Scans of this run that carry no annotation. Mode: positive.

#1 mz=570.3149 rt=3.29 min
74.0970:67
96.0787:12
132.0552:100
134.0520:21
183.1618:11
205.1424:6
241.1205:7
243.1164:5
299.0428:4
303.3260:9

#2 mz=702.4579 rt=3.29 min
74.0970:100
147.1857:19
183.1622:92
185.1590:16
198.8954:8
213.2382:7
218.1167:14
218.1419:32
263.2069:7
303.3178:10

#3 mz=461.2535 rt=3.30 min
57.0706:12
59.0380:1
74.0970:100
132.0551:7
134.0524:2
217.7814:11
243.1133:2
274.1347:3
303.3179:2

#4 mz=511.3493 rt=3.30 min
57.0705:11
70.0657:64
74.0971:100
182.1177:29
183.1619:9
184.1656:8
210.1126:40
218.8389:16
229.1544:10
307.1637:11

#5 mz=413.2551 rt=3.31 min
54.9850:2
57.0705:10
74.0970:100
148.0757:89
220.9416:3
220.9619:5
257.2686:2
295.1438:24
323.1382:3
342.1547:2

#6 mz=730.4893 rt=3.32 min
74.0971:100
147.1856:15
183.1623:93
184.1658:1
185.1594:17
292.2278:5
294.2258:2
401.2943:3
403.2910:2

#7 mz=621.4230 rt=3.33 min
57.0707:1
74.0970:100
147.1856:10
183.1623:55
185.1594:12

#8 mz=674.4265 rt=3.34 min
55.0825:3
74.0971:100
114.0565:4
147.1855:18
158.1756:4
183.1623:92
185.1588:12

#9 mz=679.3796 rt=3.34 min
74.0971:63
96.0789:10
132.0552:100
134.0524:17
183.1624:21
205.1443:19
241.1209:15
243.1181:6
350.1864:10
352.1825:7

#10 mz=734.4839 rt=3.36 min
74.0971:100
75.1003:3
147.1858:13
183.1624:54
184.1659:4
185.1593:53
186.1622:2
294.2256:4
403.2939:2
405.2897:3

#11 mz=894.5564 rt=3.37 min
74.0970:76
147.1856:15
183.1624:100
184.1649:4
185.1594:30
292.2281:9
294.2234:5
401.2926:16
403.2910:24
405.2834:4

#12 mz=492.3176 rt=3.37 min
57.0706:11
74.0971:100
84.0518:4
97.0606:4
97.9030:4
103.1302:4
239.1530:17
265.1590:4

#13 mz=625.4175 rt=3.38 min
70.0659:2
74.0970:100
75.1005:3
147.1859:12
183.1622:28
185.1593:37
221.0491:6
229.1557:2
326.2096:3
429.0735:2

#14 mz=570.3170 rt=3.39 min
70.0658:5
74.0970:75
96.0787:17
132.0552:100
134.0523:21
183.1623:13
205.1445:8
241.1208:6
243.1189:5
303.3159:9

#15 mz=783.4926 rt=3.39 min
74.0971:87
147.1853:14
183.1622:100
185.1593:21
253.9326:6
272.7643:6
292.2291:9
303.3307:7
321.8156:7
698.0456:6

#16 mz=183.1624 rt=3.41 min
56.9429:9
57.0706:9
72.9378:26
74.0970:100
90.9481:11
113.9639:73
131.9744:43
141.9586:10
155.9748:8
159.9692:21

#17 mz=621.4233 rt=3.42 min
57.0707:1
74.0971:100
147.1857:9
183.1624:53
185.1593:13

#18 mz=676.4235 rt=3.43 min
74.0971:100
124.0130:6
147.1854:15
183.1625:71
185.1598:36
303.3198:13
607.0668:7

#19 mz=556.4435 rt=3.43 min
57.0706:10
59.0497:15
74.0971:100
117.0915:4
164.9648:3
373.3354:3

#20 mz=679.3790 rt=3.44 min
74.0971:75
96.0786:9
132.0552:100
134.0524:21
183.1619:25
205.1443:19
241.1203:15
243.1162:6
350.1842:7
352.1818:6

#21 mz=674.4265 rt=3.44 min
54.9885:4
74.0970:100
88.0752:4
147.1852:11
183.1624:91
185.1586:17
197.0604:4
218.1342:23
329.8974:4
456.2235:4

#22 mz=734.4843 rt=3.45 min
74.0971:100
75.1004:4
147.1859:15
183.1625:58
184.1661:3
185.1593:54
217.8475:9
292.2286:3
294.2257:4
405.2891:2

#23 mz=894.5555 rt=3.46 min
74.0971:88
147.1858:16
183.1623:100
184.1656:3
185.1594:34
292.2277:6
294.2225:4
401.2940:15
403.2909:22
405.2914:3

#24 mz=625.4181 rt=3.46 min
74.0971:100
75.1003:2
147.1858:8
171.0921:2
183.1622:25
184.1651:3
185.1593:39
303.3303:3
448.4322:2
449.2665:2

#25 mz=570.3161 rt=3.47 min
74.0970:74
84.0574:3
96.0788:11
132.0552:100
134.0521:22
183.1625:13
205.1437:11
303.3264:10

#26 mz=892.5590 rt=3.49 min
74.0970:67
147.1855:14
183.1624:100
185.1591:15
222.2036:3
222.2257:3
292.2272:8
328.7673:2
401.2935:25
403.2914:18

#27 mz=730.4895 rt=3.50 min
57.0708:1
74.0971:100
147.1858:13
183.1624:86
185.1593:16
292.2283:4
294.2242:2
303.3250:1
401.2949:2
403.2927:2

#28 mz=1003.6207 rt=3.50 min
74.0970:67
147.1852:11
166.9839:7
183.1623:100
185.1595:29
222.8922:11
292.2277:9
329.0035:6
401.2926:19
403.2885:28

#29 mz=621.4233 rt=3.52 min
57.0707:1
70.0658:3
74.0971:100
147.1857:9
183.1624:50
185.1594:12

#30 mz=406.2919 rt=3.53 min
74.0971:100
75.1002:21
105.1405:6
174.1264:7
227.1180:28
263.1165:24
274.2807:6
275.2516:6
303.3144:9
303.3497:9

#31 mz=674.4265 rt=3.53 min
74.0971:100
126.9666:4
147.1855:16
178.8638:4
183.1623:87
185.1587:15
186.9701:3
303.3135:5
303.3458:6
476.0378:4

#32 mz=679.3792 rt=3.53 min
74.0971:61
96.0791:8
132.0552:100
134.0521:20
183.1623:25
185.1598:8
205.1431:16
241.1213:11
350.1860:10
352.1826:7

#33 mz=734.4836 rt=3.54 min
74.0971:100
75.1002:3
147.1857:14
183.1624:54
184.1653:4
185.1593:51
186.1621:2
294.2245:4
403.2916:1
405.2862:2

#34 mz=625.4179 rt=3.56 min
74.0971:100
75.1002:4
147.1862:9
183.1621:24
185.1593:35
186.1610:2
218.9734:8
319.0955:2
477.9125:2
530.6475:2

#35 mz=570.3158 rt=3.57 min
74.0971:86
96.0785:12
132.0552:100
134.0521:26
183.1618:12
185.1582:5
205.1441:9
241.1203:6
303.3257:6
394.3974:4

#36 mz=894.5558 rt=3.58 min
74.0970:83
147.1854:17
183.1624:100
184.1662:4
185.1592:28
222.2215:5
292.2267:7
401.2934:18
403.2917:24
405.2879:7

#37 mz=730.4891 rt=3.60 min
57.0708:1
74.0971:100
147.1857:13
183.1624:86
185.1592:16
292.2281:5
294.2257:2
401.2917:2
403.2898:2

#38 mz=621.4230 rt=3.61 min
57.0707:1
74.0971:100
147.1857:10
183.1624:54
185.1594:13

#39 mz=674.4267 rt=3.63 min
74.0971:100
147.1856:11
174.8356:4
183.1624:93
185.1597:16
230.9753:4
292.2257:4
303.3242:9

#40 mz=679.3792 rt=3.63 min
74.0970:71
96.0785:11
132.0552:100
134.0523:24
147.1855:7
183.1623:19
205.1447:16
241.1195:12
243.1169:9
303.3367:7

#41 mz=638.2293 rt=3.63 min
74.0971:100
183.1620:13
192.0385:4
196.0898:4
200.2563:4
303.3347:14
311.0336:5
391.0697:4

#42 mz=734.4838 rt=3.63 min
74.0971:100
75.1003:3
147.1857:14
183.1624:49
184.1653:4
185.1594:47
186.1622:1
292.2282:2
294.2255:3
403.2899:1

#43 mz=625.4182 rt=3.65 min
64.9605:1
74.0971:100
75.1002:3
97.0982:1
147.1858:8
183.1624:24
184.1645:2
185.1594:37
202.9604:2
427.4778:2

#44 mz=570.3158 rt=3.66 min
74.0971:85
96.0790:10
132.0552:100
134.0522:23
183.1622:10
205.1447:5
219.1698:19
241.1198:6
303.3409:4

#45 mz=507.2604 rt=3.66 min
57.0706:12
70.0658:20
74.0971:100
116.0709:68
144.0449:38
291.1123:15
303.3120:11
303.3521:11
354.3103:6
474.0566:6

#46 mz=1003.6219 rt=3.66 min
74.0970:68
85.0507:5
147.1856:16
166.9218:6
183.1623:100
185.1593:25
224.8306:6
321.3949:6
401.2951:38
403.2930:39

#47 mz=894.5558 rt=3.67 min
74.0971:75
147.1857:14
183.1625:100
184.1656:3
185.1590:29
222.2114:6
292.2268:3
294.2243:6
401.2971:9
403.2907:15

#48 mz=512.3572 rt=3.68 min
57.0704:2
60.9121:1
74.0971:100
147.1855:4
183.1627:25
185.1587:6
217.8562:11
303.3188:2

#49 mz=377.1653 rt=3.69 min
70.0654:3
74.0970:7
232.1112:7
235.2800:3
244.1122:100
244.1404:5
245.1191:15
336.8584:3
349.1694:13
377.1642:84

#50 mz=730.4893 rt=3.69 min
74.0971:100
147.1858:14
183.1624:85
184.1659:1
185.1593:17
292.2285:5
294.2239:2
401.2931:2
403.2919:2

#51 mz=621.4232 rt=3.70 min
57.0705:2
74.0971:100
147.1856:10
183.1624:50
185.1593:12

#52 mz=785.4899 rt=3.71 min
74.0970:97
147.1857:19
183.1624:100
185.1593:36
220.2318:18
292.2274:6
303.3327:6
401.2959:7
403.2920:18
745.3813:6

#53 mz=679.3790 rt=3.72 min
74.0970:66
96.0787:8
132.0551:100
134.0522:17
183.1624:19
205.1441:16
221.0778:7
241.1221:16
350.1855:9
352.1829:6

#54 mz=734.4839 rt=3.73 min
74.0971:100
75.1004:2
147.1855:14
183.1623:49
184.1651:3
185.1593:48
294.2246:3
303.3245:1
403.2924:2
405.2885:1

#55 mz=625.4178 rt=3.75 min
74.0971:100
75.1002:4
78.0337:1
116.9920:2
147.1855:11
183.1623:26
185.1595:39
219.0103:4
303.3304:2

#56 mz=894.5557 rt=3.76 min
74.0970:91
147.1858:15
183.1622:100
184.1658:3
185.1593:36
292.2275:8
294.2246:4
401.2932:15
403.2912:24
405.2881:3

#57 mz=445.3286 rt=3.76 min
57.0706:8
73.0477:6
74.0970:100
91.0577:11
167.0558:5
205.9790:6
220.0609:10

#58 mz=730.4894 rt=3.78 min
57.0708:1
74.0971:100
147.1857:14
183.1624:97
184.1658:1
185.1594:19
292.2287:6
294.2255:2
401.2957:3
403.2907:3

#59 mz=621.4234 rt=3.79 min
74.0971:100
147.1857:9
183.1624:46
185.1594:12

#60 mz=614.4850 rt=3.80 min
57.0706:10
59.0498:21
74.0971:100
117.0913:5
219.1281:8
219.1532:5
303.3268:3
464.5209:3
485.8911:3
552.1932:3

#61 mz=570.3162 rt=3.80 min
74.0971:66
96.0785:13
132.0552:100
134.0522:22
183.1625:7
185.1580:4
205.1436:9
243.1180:5
281.2838:4

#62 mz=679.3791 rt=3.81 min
74.0971:61
96.0786:8
132.0552:100
134.0517:16
183.1623:20
185.1591:7
205.1442:15
221.0716:9
241.1214:15
243.1182:7

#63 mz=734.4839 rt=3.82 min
57.0707:2
59.0499:2
74.0971:100
101.0601:2
147.1856:16
183.1623:52
184.1658:3
185.1592:52
294.2250:4
296.2231:2

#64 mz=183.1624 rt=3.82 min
56.9429:9
57.0706:9
72.9378:25
74.0971:100
90.9482:12
113.9640:67
131.9744:39
141.9587:8
155.9748:7
159.9693:21

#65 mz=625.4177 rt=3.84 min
74.0971:100
75.1005:2
147.1853:10
183.1628:24
184.1655:2
185.1595:34
219.1811:7
401.1848:2
565.3096:2
601.9093:2

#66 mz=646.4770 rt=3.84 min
57.0342:9
59.0499:100
74.0970:18
117.0911:20
619.9545:6

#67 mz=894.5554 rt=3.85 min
74.0971:80
147.1852:15
183.1624:100
185.1590:33
220.0742:9
292.2272:3
294.2240:5
303.3264:3
401.2944:11
403.2895:21

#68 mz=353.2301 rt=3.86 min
65.0333:4
74.0971:6
141.8575:4
164.9646:4
236.0815:7
248.1113:5
313.8426:5
335.2197:13
353.2294:100

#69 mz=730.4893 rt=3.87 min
57.0708:1
74.0970:100
147.1857:14
183.1623:85
184.1663:1
185.1593:16
292.2281:5
294.2248:2
401.2921:2
403.2904:2

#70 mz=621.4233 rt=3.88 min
57.0708:1
74.0971:100
147.1857:10
183.1624:51
185.1594:12

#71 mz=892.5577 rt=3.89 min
74.0971:74
147.1857:12
183.1623:100
185.1595:15
218.2393:12
288.6920:2
292.2281:8
294.2256:2
401.2940:24
403.2913:16

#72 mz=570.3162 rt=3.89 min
74.0970:81
96.0788:13
132.0552:100
134.0522:20
183.1626:12
205.1441:6
222.2840:4
241.1201:9
303.3054:5
303.3406:9

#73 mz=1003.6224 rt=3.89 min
74.0970:54
147.1857:13
183.1624:100
185.1591:30
303.3065:6
303.3405:12
372.1711:8
401.2928:22
403.2908:29
831.3162:6

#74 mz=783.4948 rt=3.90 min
74.0971:100
147.1851:14
183.1625:95
185.1600:10
292.2282:7
303.3314:6
783.5059:39

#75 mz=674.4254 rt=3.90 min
59.9833:4
74.0971:100
97.1259:3
136.1738:4
147.1858:16
166.0414:4
183.1623:90
185.1591:16
303.3292:9
440.8384:4

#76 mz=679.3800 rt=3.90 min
74.0970:63
96.0788:9
132.0551:100
134.0521:21
183.1622:23
205.1440:14
218.1399:15
241.1204:14
350.1857:6
352.1816:6

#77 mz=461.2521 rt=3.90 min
57.0706:9
74.0970:100
132.0552:11
134.0517:7
156.1934:3
194.1766:3
229.1322:6
243.1138:4
318.8143:4

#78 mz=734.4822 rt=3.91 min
59.0499:3
74.0971:100
75.1004:3
147.1858:14
183.1624:48
184.1663:3
185.1594:51
186.1626:2
219.8115:5
294.2257:4

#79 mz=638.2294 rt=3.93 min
74.0970:100
131.9264:4
183.1628:10
220.8347:4
261.3057:4
295.7611:4

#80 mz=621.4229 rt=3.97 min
57.0708:1
74.0970:100
147.1856:10
183.1623:54
185.1594:14

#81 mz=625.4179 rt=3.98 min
70.0656:2
74.0970:100
75.1004:3
147.1856:8
183.1626:24
184.1661:3
185.1595:35
229.1536:2
319.8046:2
447.7434:2

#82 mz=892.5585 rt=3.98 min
74.0970:74
147.1859:15
183.1623:100
185.1597:12
222.2136:7
292.2274:8
294.2257:4
327.6948:3
401.2937:21
403.2925:12

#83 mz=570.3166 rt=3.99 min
74.0971:75
96.0786:11
132.0551:100
134.0522:18
147.1860:4
183.1620:12
205.1441:7
241.1207:7
256.3150:4
299.1123:3

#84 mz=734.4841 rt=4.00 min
74.0971:100
75.1005:3
147.1857:13
183.1624:47
184.1654:3
185.1594:47
283.0415:1
294.2260:3
403.2883:2
405.2876:2

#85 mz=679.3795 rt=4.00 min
74.0971:64
96.0787:10
132.0551:100
134.0522:21
183.1618:24
185.1593:9
205.1440:15
241.1194:15
350.1856:8
352.1830:9

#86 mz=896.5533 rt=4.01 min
74.0971:92
147.1854:18
183.1624:100
185.1594:62
224.9292:7
292.2285:8
294.2241:6
401.2921:10
403.2925:22
405.2871:14

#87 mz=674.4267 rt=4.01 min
74.0970:100
92.9558:5
101.1299:4
147.1855:17
160.1481:5
183.1623:90
185.1589:14
219.0907:14
315.1916:5
330.7496:4

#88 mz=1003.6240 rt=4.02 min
74.0971:65
147.1854:17
183.1624:100
185.1592:26
292.2279:9
303.3159:9
303.3506:6
401.2928:26
403.2927:37
634.2410:6

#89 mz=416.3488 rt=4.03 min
57.0706:11
74.0971:100
86.0970:28
132.1020:3
184.1704:9
185.0708:2
212.1643:7
223.0854:3
251.0810:4
303.3397:4

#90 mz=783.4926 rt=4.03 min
74.0971:78
147.1854:18
183.1624:100
185.1593:11
292.2283:9
303.3365:6
369.2597:5
401.2935:8
403.2918:7
546.6109:4

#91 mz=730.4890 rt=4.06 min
57.0706:1
74.0970:100
147.1855:13
183.1622:85
184.1662:1
185.1592:17
292.2278:3
294.2256:2
401.2959:2
403.2913:2

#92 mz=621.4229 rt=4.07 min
57.0706:1
74.0970:100
147.1857:9
183.1623:49
185.1594:12
621.4178:6

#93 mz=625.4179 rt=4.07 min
70.0656:2
74.0971:100
75.1002:3
147.1860:9
161.8116:2
183.1623:23
185.1595:37
186.1620:2
220.9089:5
229.1549:2

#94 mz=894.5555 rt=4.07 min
74.0970:82
147.1855:12
183.1623:100
184.1662:4
185.1591:31
292.2287:7
294.2252:6
401.2931:17
403.2912:25
405.2903:5

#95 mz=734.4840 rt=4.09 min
70.0657:3
74.0971:100
75.1003:3
147.1857:12
183.1624:50
184.1655:2
185.1593:50
218.0256:5
294.2264:5
405.2885:2

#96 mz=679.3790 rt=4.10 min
74.0971:63
96.0786:12
132.0551:100
134.0520:21
183.1627:20
185.1596:7
205.1445:18
220.8238:10
241.1210:17
350.1866:9

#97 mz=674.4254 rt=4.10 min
74.0971:100
113.9563:3
147.1858:10
183.1625:79
185.1605:17
218.2294:16
218.2549:5
292.2274:3
303.3331:7
643.7512:4

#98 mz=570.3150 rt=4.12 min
74.0970:77
96.0787:13
132.0551:100
134.0517:20
147.1851:5
183.1622:13
205.1438:11
303.3144:8
303.3474:5
481.3520:5

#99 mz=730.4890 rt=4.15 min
57.0706:2
74.0971:100
147.1857:14
183.1624:81
185.1594:15
218.1270:2
292.2278:4
294.2243:2
401.2932:2
403.2898:2

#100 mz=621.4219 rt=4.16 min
57.0706:1
69.0446:3
74.0971:100
147.1857:10
183.1624:56
185.1594:13
621.4185:71

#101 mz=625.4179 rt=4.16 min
57.0705:2
74.0970:100
75.1002:3
147.1858:10
160.0267:2
183.1624:27
185.1594:38
246.1209:2
303.3384:2
525.8434:2

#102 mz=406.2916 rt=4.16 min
57.0707:5
74.0970:100
75.1001:16
88.0140:5
219.1131:15
219.1383:11
327.1085:6
337.3439:5
346.8501:5

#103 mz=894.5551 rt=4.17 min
74.0971:76
147.1854:13
183.1624:100
184.1651:3
185.1593:33
292.2272:6
294.2258:3
401.2949:14
403.2908:28
405.2873:4

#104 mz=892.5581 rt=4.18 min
74.0970:78
147.1858:15
183.1624:100
185.1597:15
224.7461:3
292.2268:8
303.3417:5
401.2935:24
403.2919:13
473.2162:3

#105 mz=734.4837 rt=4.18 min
74.0971:100
75.1003:2
147.1858:13
183.1623:51
184.1654:3
185.1593:48
221.0004:2
294.2252:4
403.2918:2
714.9545:1

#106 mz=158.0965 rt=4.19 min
55.9350:3
72.0815:7
78.9975:7
97.0081:20
102.0915:3
106.9923:20
113.0599:6
125.0027:70
148.0187:5
158.0964:100

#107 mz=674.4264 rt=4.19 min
74.0970:100
147.1860:12
183.1624:85
185.1598:16
292.2260:4
303.3144:6
403.2839:4
579.9150:4

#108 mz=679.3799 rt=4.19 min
74.0971:52
96.0785:7
132.0551:100
134.0521:16
183.1621:18
205.1456:16
222.2097:7
241.1199:12
350.1848:8
352.1833:7

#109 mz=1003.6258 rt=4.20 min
74.0970:62
95.0977:6
147.1847:12
183.1622:100
185.1588:19
303.3096:11
303.3474:12
401.2927:18
403.2918:28
692.8649:8

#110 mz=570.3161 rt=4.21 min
63.0443:4
74.0971:68
96.0786:10
132.0552:100
134.0523:27
151.8416:5
183.1621:8
205.1448:10
207.1419:4
241.1191:7

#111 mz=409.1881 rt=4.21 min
53.0181:3
185.0708:10
213.0653:16
248.1186:9
266.1288:100
294.1227:5
303.3389:8
339.1847:3

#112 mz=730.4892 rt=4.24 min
74.0970:100
147.1857:13
183.1623:90
184.1662:1
185.1594:17
292.2282:5
294.2242:2
401.2951:2
403.2908:2

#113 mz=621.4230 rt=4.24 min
57.0707:1
74.0971:100
147.1855:10
183.1624:56
185.1593:14
621.4171:4

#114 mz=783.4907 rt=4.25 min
74.0971:100
147.1857:14
183.1623:98
185.1590:19
222.0963:6
292.2275:12
294.2236:7
401.2936:12
403.2920:8
510.4597:6

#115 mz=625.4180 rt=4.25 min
69.0247:1
70.0656:2
74.0970:100
75.1003:3
147.1853:10
183.1621:26
185.1593:38
186.1611:2
303.3297:3

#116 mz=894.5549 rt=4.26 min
74.0971:77
147.1856:16
183.1623:100
184.1660:3
185.1593:34
292.2266:8
294.2245:6
401.2945:18
403.2904:23
405.2854:6

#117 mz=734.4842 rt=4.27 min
74.0970:100
75.1002:3
147.1855:14
183.1623:54
184.1654:3
185.1593:53
186.1614:2
294.2251:5
403.2888:3
405.2884:2

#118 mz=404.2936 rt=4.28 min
57.0704:2
74.0970:100
75.1004:32
147.1861:2
183.1623:5
184.1652:3
186.1620:4
264.1024:2
359.1737:5

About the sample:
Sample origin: Bacillus subtilis
Treatment: sulfamethoxazole
Title: ChemProp2-Xenobiotic Metabolism
Keywords: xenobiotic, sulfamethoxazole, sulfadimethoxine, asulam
